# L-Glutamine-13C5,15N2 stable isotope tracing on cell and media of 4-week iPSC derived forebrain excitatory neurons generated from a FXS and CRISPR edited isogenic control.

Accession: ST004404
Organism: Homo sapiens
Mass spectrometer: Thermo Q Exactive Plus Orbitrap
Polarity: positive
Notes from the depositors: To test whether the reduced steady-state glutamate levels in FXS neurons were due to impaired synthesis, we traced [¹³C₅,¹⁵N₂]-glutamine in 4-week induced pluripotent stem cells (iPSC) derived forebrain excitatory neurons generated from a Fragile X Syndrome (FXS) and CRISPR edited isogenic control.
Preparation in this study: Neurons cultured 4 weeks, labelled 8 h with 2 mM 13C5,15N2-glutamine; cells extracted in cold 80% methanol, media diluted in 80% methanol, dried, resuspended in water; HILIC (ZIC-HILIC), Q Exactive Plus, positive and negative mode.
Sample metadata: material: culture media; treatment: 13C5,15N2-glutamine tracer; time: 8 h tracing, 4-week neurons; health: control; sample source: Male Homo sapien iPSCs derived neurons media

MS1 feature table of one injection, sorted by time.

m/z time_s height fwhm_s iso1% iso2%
221.095 333 4.3e5 14 - -
240.122 333 2.9e5 26 - -
284.156 333 2.2e5 13 - -
81.976 333 1.4e5 7 - -
377.217 334 4.7e5 16 - -
129.102 334 4.6e5 85 - -
156.077 334 4.4e5 7 - -
151.061 334 3.3e5 13 - -
80.050 334 2.9e5 14 - -
125.108 334 2.3e5 79 - -
734.276 334 2.2e5 13 - -
235.075 334 1.9e5 9 - -
155.118 334 1.6e5 50 - -
239.148 335 5.0e5 9 - -
70.066 335 3.8e5 20 - -
136.087 335 2.3e5 36 - -
153.102 335 1.9e5 6 - -
139.087 335 1.8e5 124 - -
137.082 335 1.6e5 56 - -
127.073 335 1.2e5 7 - -
149.082 335 1.0e5 61 - -
166.098 335 1.0e5 77 - -
977.382 337 4.0e5 26 - -
451.197 337 2.8e5 36 - -
123.067 337 1.6e5 16 - -
154.098 337 9.7e4 59 - -
297.159 338 5.4e5 37 - -
409.211 338 2.7e5 11 - -
354.169 338 2.6e5 37 - -
607.740 338 1.8e5 10 - -
151.097 338 1.8e5 7 - -
531.124 338 1.8e5 6 - -
155.069 338 1.5e5 13 - -
141.102 338 1.4e5 74 - -
167.082 338 1.3e5 65 - -
753.255 340 3.3e5 40 35 -
394.171 340 2.7e5 14 - -
81.920 340 2.2e5 9 - -
352.165 340 8.3e4 7 - -
180.102 340 7.3e4 33 - -
